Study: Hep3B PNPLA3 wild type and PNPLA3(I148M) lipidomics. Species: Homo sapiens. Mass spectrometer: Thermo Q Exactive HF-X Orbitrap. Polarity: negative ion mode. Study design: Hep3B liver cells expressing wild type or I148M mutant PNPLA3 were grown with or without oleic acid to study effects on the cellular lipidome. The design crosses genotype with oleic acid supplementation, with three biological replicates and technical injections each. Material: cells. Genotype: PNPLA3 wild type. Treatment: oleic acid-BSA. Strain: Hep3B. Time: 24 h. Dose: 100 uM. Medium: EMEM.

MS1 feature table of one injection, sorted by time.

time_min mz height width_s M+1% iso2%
17.87 812.5852 5.6e4 21 - -
17.87 302.8288 4.7e4 9 - -
17.88 204.9399 9.8e4 185 - -
17.88 1334.2422 7.5e4 5 - -
17.88 588.8977 7.4e4 29 - -
17.88 486.9970 6.1e4 57 - -
17.88 203.9406 5.3e4 38 - -
17.88 468.8967 4.6e4 8 - -
17.88 248.8863 4.1e4 32 - -
17.90 523.5096 2.1e5 156 - -
17.90 884.7208 1.4e5 5 - -
17.90 202.9391 8.3e4 60 - -
17.90 582.8806 5.5e4 30 - -
17.90 595.5673 3.9e4 18 - -
17.91 874.7109 1.3e5 24 37 -
17.91 504.9366 4.1e4 60 - -
17.93 682.6360 4.2e4 4 - -
17.97 873.7075 2.6e5 22 - -
17.99 234.9292 7.4e4 123 - -
18.00 802.6333 9.2e4 7 55 -
18.00 230.9313 6.9e4 156 - -
18.04 896.6363 8.9e4 8 71 24
18.05 763.6041 1.2e5 84 - -
18.05 719.5865 1.1e5 138 - -
18.05 843.5928 1.0e5 81 - -
18.05 964.6236 4.9e4 6 41 -
18.07 720.6516 1.7e5 5 42 16
18.07 788.6393 1.3e5 6 63 -
18.07 1044.8568 4.1e4 25 - -
18.08 708.6521 1.3e5 7 - -
18.08 776.6393 1.2e5 6 - -
18.08 1107.8901 5.3e4 6 - -
18.08 1039.9029 4.8e4 7 59 -
18.10 988.7742 4.1e4 7 - -
18.12 1343.9022 1.1e5 10 74 39
18.13 1469.9459 4.4e4 20 86 -
18.15 666.6413 9.2e4 6 60 -
18.15 734.6289 6.2e4 5 - -
18.16 696.6519 1.6e5 6 59 -
18.16 764.6399 1.2e5 6 61 -
18.16 878.6651 4.0e4 6 - -
18.19 762.6006 2.4e5 84 - -
18.19 1420.9358 1.0e5 13 - -
18.19 1391.8985 6.3e4 10 84 -
18.21 536.8844 5.0e4 36 - -
18.21 816.6500 4.4e4 6 - -
18.27 524.5130 7.9e4 129 - -
18.27 1485.9010 6.0e4 9 - -
18.29 1417.9150 1.7e5 8 85 76
18.29 697.4635 6.8e4 8 96 -
18.30 776.6392 3.6e5 6 60 24
18.30 1446.9511 1.5e5 12 - -
18.30 698.6233 5.3e4 6 70 42
18.33 1486.9070 4.8e4 11 - -
18.35 696.6517 1.7e5 6 47 -
18.35 764.6403 7.6e4 5 - -
18.36 713.5380 4.9e4 62 - -
18.39 710.4713 9.7e4 7 83 -
18.39 706.6725 6.9e4 5 - -
18.39 1511.9172 6.0e4 8 107 47
18.41 1443.9305 2.3e5 8 77 86
18.41 1065.8102 1.2e5 5 50 22
18.41 942.7185 7.5e4 24 - -
18.41 1579.9048 4.1e4 8 107 61
18.42 1471.9620 1.4e5 18 89 -
18.45 1039.7953 3.0e5 6 60 25
18.45 887.7228 1.8e5 22 64 26
18.45 1383.9325 9.3e4 10 94 40
18.45 842.6659 4.0e4 6 - -
18.47 943.7209 4.7e4 22 - -
18.47 818.7260 4.1e4 5 - -
18.48 820.7400 7.5e4 4 49 -
18.50 537.5253 2.5e5 111 37 10
18.50 1013.7793 6.2e4 10 79 -
18.51 1450.9741 1.2e5 7 - -
18.51 248.8891 5.7e4 22 - -
18.53 1469.9456 1.2e5 11 80 -
18.53 248.9484 4.6e4 50 - -
18.54 735.5818 2.2e5 155 54 -
18.54 846.7561 4.8e4 9 64 -
18.56 1409.9494 1.7e5 8 87 42
18.56 723.9814 5.4e4 8 - -
18.57 748.6459 2.2e5 5 48 -
18.57 670.6286 3.7e4 4 - -
18.59 1345.9156 6.7e4 11 79 52
18.59 738.5831 5.5e4 43 - -
18.59 848.6752 4.9e4 25 73 -
18.60 916.7025 1.0e5 20 - -
18.62 874.6920 4.7e4 31 62 -
18.63 722.6673 3.5e5 8 44 12
18.63 1497.9734 5.6e4 18 91 -
18.65 790.6549 1.6e5 8 54 13
18.65 1435.9678 1.1e5 8 90 47
18.65 917.7059 5.7e4 26 - -
18.65 712.6391 4.7e4 7 - -
18.66 1393.9135 7.4e4 12 78 -
18.69 249.0317 4.8e4 15 - -
18.69 861.5926 4.8e4 40 - -
18.71 1419.9307 2.5e5 11 95 -
18.71 698.4716 9.6e4 7 104 -
18.71 1487.9175 8.5e4 9 81 49
18.71 721.5868 4.3e4 108 - -
18.71 891.6894 3.7e4 23 - -
18.73 1555.9068 5.3e4 10 73 -
18.75 236.9300 1.3e5 194 - -
18.77 747.6160 1.9e5 136 - -
18.77 890.6863 6.5e4 27 - -
18.77 1011.8121 5.0e4 24 71 -
18.77 820.7402 4.4e4 9 - -
18.77 821.7444 4.2e4 6 - -
18.78 846.7566 1.0e5 5 61 -
18.78 473.2825 9.0e4 26 - -
18.80 711.4795 1.9e5 8 59 -
18.80 834.7560 1.6e5 4 42 -
18.80 1513.9330 1.3e5 10 104 50
18.80 839.6186 6.1e4 70 71 72
18.80 1495.9615 5.7e4 7 83 -
18.81 1473.9768 2.9e5 14 76 -
18.81 1581.9216 8.7e4 9 78 42
18.81 629.4432 5.2e4 50 - -
18.81 744.5979 5.0e4 80 - -
18.81 1649.9072 4.8e4 9 91 -
18.81 741.5694 4.2e4 64 - -
18.83 1017.8371 4.3e4 27 - -
18.83 856.6806 4.2e4 11 - -
18.86 737.5804 1.1e5 91 - -
18.86 715.6128 7.8e4 104 - -
18.86 727.6478 5.6e4 109 - -
18.86 249.0352 4.5e4 8 - -
18.88 859.5893 1.8e5 135 72 -
18.89 1539.9481 1.1e5 9 98 -
18.89 724.4872 9.0e4 11 107 -
18.89 1385.9478 8.3e4 11 94 55
18.90 1471.9616 3.0e5 10 97 -
18.90 1607.9348 5.6e4 11 107 67
18.90 724.6839 3.9e4 5 - -
18.92 748.6185 5.1e4 62 - -
18.92 716.6167 4.7e4 46 - -
18.93 659.4542 4.5e4 47 - -
18.93 1433.9443 3.9e4 9 - -
18.95 1411.9645 2.3e5 9 81 46
18.96 967.8459 5.0e4 6 - -
18.99 1497.9769 5.3e4 11 - -
19.01 248.9726 3.5e5 195 - -
19.01 1476.9977 2.5e5 21 - -
19.01 329.2333 4.0e4 60 - -
19.01 1565.9598 3.8e4 5 - -
19.02 1499.9886 4.8e4 42 - -
19.04 1437.9810 2.3e5 9 76 42
19.05 1395.9298 6.0e4 9 - -
19.05 776.5451 3.8e4 43 - -
19.07 699.4794 6.5e4 10 - -
19.07 1347.9312 4.1e4 10 93 -
19.08 1373.9482 2.2e5 11 83 35
19.08 846.7559 1.5e5 9 58 -
19.08 820.7402 1.4e5 4 51 -
19.08 1557.9233 4.2e4 19 - -
19.10 822.7555 1.0e5 5 53 -
19.11 1421.9460 2.1e5 12 98 -
19.11 916.7588 8.7e4 4 67 -
19.11 1490.9372 6.1e4 10 53 -
19.13 551.5409 2.1e5 98 38 -
19.13 699.9809 4.4e4 12 - -
19.14 584.5329 1.1e5 43 31 -
19.15 229.9056 4.9e4 42 - -
19.17 1515.9478 1.6e5 11 72 40
19.17 1583.9351 9.3e4 10 84 47
19.17 457.3883 6.9e4 72 35 -
19.17 1489.9364 6.6e4 18 - -
19.17 1651.9249 4.4e4 9 103 -
19.20 555.4984 3.2e5 91 - -
19.20 565.5564 2.4e5 81 - -
19.20 712.4870 1.9e5 8 80 -
19.20 569.5144 6.4e4 53 - -
19.20 621.4755 4.4e4 26 - -
19.20 288.1398 4.3e4 65 - -
19.20 582.5309 4.0e4 67 - -
19.20 1578.9216 3.8e4 7 - -
19.21 294.1792 6.4e4 138 - -
19.21 640.5952 5.9e4 59 - -
19.23 513.4514 9.6e4 88 41 -
19.24 1541.9646 1.5e5 11 77 44
19.24 1609.9510 8.3e4 11 73 50
19.24 236.1052 7.4e4 93 - -
19.24 221.1543 5.8e4 105 - -
19.24 1536.9509 4.7e4 9 - -
19.26 583.5301 2.6e5 89 - -
19.26 528.4698 1.7e5 43 21 -
19.26 611.5617 1.7e5 84 - -
19.26 485.4196 9.5e4 42 - -
19.26 708.6894 5.2e4 6 - -
19.26 597.5457 4.8e4 69 - -
19.26 1677.9374 3.9e4 11 79 -
19.27 293.1759 3.0e5 185 - -
19.27 725.4951 1.5e5 10 102 -
19.27 556.5013 1.4e5 91 - -
19.27 481.3322 1.0e5 66 39 -
19.27 1294.1250 6.3e4 5 85 -
19.27 862.6859 6.3e4 7 76 -
19.27 290.8655 4.2e4 42 - -
